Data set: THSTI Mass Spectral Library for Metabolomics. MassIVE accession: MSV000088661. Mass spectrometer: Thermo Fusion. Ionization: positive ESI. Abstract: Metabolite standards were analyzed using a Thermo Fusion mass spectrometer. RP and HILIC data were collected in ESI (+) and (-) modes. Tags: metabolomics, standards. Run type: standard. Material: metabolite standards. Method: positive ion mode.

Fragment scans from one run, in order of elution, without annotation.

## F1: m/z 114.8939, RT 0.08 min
69.0698:447 72.0808:999 74.0963:331 79.0540:742 96.0807:498 114.8929:272

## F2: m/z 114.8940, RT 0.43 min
72.0806:999 74.0964:293 79.0541:599 96.0805:482

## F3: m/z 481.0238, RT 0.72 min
252.0059:505 267.9798:999 481.0235:34

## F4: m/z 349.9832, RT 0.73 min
72.0997:37 83.1017:41 115.9843:34 178.9383:37 230.9007:39 252.0061:213 267.9798:999 269.0803:44 323.1995:48

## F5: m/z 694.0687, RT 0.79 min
169.2144:42 236.0313:121 252.0058:999 267.9797:743 361.8607:39 443.4404:43 465.0490:658 481.0222:230

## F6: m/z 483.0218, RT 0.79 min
63.0838:40 65.0158:49 81.1170:47 139.1763:57 200.2320:45 244.2867:45 252.0063:327 254.0027:323 267.9797:320 269.9774:999 294.9330:60 321.7366:46 404.3163:53 449.4409:44 483.0212:78

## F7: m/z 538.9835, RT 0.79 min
58.0082:51 61.8900:59 94.1098:54 112.8951:61 148.8114:103 148.8198:97 173.2189:52 199.7640:55 227.0731:52 252.0060:657 261.7972:56 267.9800:999 465.0492:320

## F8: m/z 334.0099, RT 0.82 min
72.9667:33 120.1350:37 129.9857:34 179.0811:31 236.0313:74 252.0061:999 311.8522:34

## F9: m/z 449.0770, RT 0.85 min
85.9830:29 98.0475:33 112.8954:36 236.0319:999 326.2260:32 340.1365:31 432.0847:32 438.8489:33 449.0750:130

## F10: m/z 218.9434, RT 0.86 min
54.7467:50 57.5794:44 71.0589:41 80.3214:46 103.8841:42 104.8335:39 136.9399:999 167.7241:52 173.4702:110 173.4778:301 173.4845:54 184.5271:50

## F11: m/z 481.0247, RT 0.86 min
66.0794:61 112.8955:125 143.8734:60 252.0056:463 267.9799:999 271.2820:59 355.9409:63 379.1992:63

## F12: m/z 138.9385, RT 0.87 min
92.0890:62 93.0447:520 121.0395:999

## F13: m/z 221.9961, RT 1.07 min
98.9753:999 116.9857:527 134.9962:179 140.0016:144 158.0121:107 181.0281:21

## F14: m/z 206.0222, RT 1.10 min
82.0139:50 82.9976:120 94.0793:48 99.0166:46 101.0083:506 119.0187:874 123.9642:68 124.0241:135 125.0083:48 137.0291:128 142.0347:999 160.0448:131 163.0174:48 165.0504:143 179.1912:43 179.8734:37

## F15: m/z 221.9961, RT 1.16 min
98.9753:999 116.9857:541 134.9962:165 140.0016:145 158.0121:113 181.0278:21

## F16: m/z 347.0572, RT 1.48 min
135.0299:50 136.0332:37 152.0564:999 153.0536:241 153.0595:873 154.0436:26 347.0567:107

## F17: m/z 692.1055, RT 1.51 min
152.0564:999 153.0533:74 153.0597:241 346.0537:440 347.0568:423

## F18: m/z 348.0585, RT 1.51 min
135.0297:36 152.0564:999 153.0533:72 153.0598:235 154.0621:118 156.0515:22 348.0585:72

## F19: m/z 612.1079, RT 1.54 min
123.0414:123 174.0378:28 221.0179:171 246.0439:20 267.0592:118 368.0355:999

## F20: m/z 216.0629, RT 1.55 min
51.3492:54 55.3761:60 59.6460:50 73.0284:999 101.0596:900 173.4776:705 197.1112:58

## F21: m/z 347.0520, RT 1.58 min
61.0213:62 104.0464:60 112.8954:214 114.8928:62 136.0336:73 148.8118:110 148.8203:141 148.8285:73 152.0563:999 153.0531:209 153.0595:935 154.0437:67 164.9294:131 237.7672:58 271.0307:134 311.0229:310 333.9402:72 347.0563:81

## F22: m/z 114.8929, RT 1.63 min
72.0806:860 74.0962:427 79.0540:999 96.0806:643

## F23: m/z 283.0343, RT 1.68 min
80.0561:54 87.9435:59 88.0215:999 90.0372:329 98.0312:84 98.9172:49 118.0319:58 134.0267:76 136.0424:155 141.0157:58 148.0423:760 150.0580:133 163.0957:59 246.8544:71

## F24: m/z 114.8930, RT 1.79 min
69.0698:332 72.0805:804 79.0540:999 96.0806:639 97.0645:454

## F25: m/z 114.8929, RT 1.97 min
54.0541:269 60.9981:305 68.0491:313 69.0698:358 72.0805:873 79.0540:910 87.0513:282 96.0806:999

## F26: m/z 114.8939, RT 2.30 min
65.0552:490 69.0698:625 70.0651:409 72.0808:796 79.0542:999 96.0808:724 97.0645:537

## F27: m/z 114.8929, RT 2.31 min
69.0698:398 70.0649:373 72.0806:999 79.0540:887 96.0808:583 114.8927:400

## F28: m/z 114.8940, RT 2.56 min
67.9189:259 69.0698:431 72.0806:732 74.0961:270 78.9963:265 79.0540:999 96.0805:805 97.0643:342 114.8927:369

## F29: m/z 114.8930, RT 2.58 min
69.0698:466 72.0805:999 74.0963:554 79.0540:842 86.0961:293 96.0806:805

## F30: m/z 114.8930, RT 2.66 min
69.0698:596 72.0806:960 76.9094:253 79.0541:999 89.9779:264 96.0806:537 97.0648:397 97.0690:303 112.0495:260

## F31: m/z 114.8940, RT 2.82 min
69.0697:390 70.0648:303 72.0807:758 74.0963:345 79.0541:999 92.0956:272 96.0807:698

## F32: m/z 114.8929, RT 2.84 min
54.0577:192 72.0806:810 79.0540:999 96.0807:678 114.8932:276

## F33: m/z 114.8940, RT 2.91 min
69.0698:262 71.0816:259 72.0805:999 79.0540:789 96.0806:650

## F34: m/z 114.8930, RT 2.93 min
59.9645:300 66.9676:336 69.0697:512 72.0806:999 79.0541:872 96.0805:950 97.0647:429

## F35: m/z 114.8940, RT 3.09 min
69.0697:626 72.0806:999 79.0540:957 85.9376:281 91.0573:284 96.0805:919

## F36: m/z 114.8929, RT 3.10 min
69.0698:549 72.0806:863 79.0540:999 79.9079:320 82.0662:295 83.0136:259 93.8770:295 96.0806:989 97.0644:418

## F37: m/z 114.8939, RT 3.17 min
69.0697:823 72.0806:752 74.0597:316 79.0541:866 95.0108:340 96.0806:999 97.8912:322

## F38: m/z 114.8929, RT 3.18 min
69.0698:346 72.0806:659 79.0540:999 96.0805:699

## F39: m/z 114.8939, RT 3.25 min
69.0698:428 72.0806:713 74.0962:254 79.0540:999 96.0805:631 97.0647:270

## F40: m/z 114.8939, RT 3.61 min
61.9734:253 69.0698:370 72.0806:787 79.0540:999 96.0805:577

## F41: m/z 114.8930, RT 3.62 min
69.0697:336 72.0807:500 79.0540:999 96.0806:638

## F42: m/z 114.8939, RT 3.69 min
69.0697:728 72.0806:999 74.0600:299 75.0333:306 79.0541:945 96.0806:435

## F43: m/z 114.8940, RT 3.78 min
57.9253:265 70.1014:281 72.0806:881 79.0541:999 87.8678:300 96.0806:836

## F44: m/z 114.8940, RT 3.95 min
69.0698:425 72.0806:940 79.0540:999 80.0573:255 96.0806:663 97.0645:336 98.0520:272 99.8823:310

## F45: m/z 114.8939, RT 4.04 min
69.0695:416 72.0806:999 74.0964:341 79.0542:586 96.0805:628

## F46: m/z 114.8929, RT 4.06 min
69.0697:509 72.0806:747 79.0541:999 96.0804:880

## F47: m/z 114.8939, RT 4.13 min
72.0806:601 79.0540:999 80.0575:318 82.8769:250 96.0806:774

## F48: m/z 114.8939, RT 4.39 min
69.0697:606 72.0805:999 79.0540:986 80.0572:365 96.0806:519

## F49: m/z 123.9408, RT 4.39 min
75.0342:363 82.9446:445 83.0602:999

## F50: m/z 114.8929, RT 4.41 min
71.0059:316 72.0805:999 74.0598:287 79.0541:806 96.0805:894 97.0644:361

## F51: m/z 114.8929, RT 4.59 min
70.0651:312 72.0806:978 79.0540:999 96.0805:736
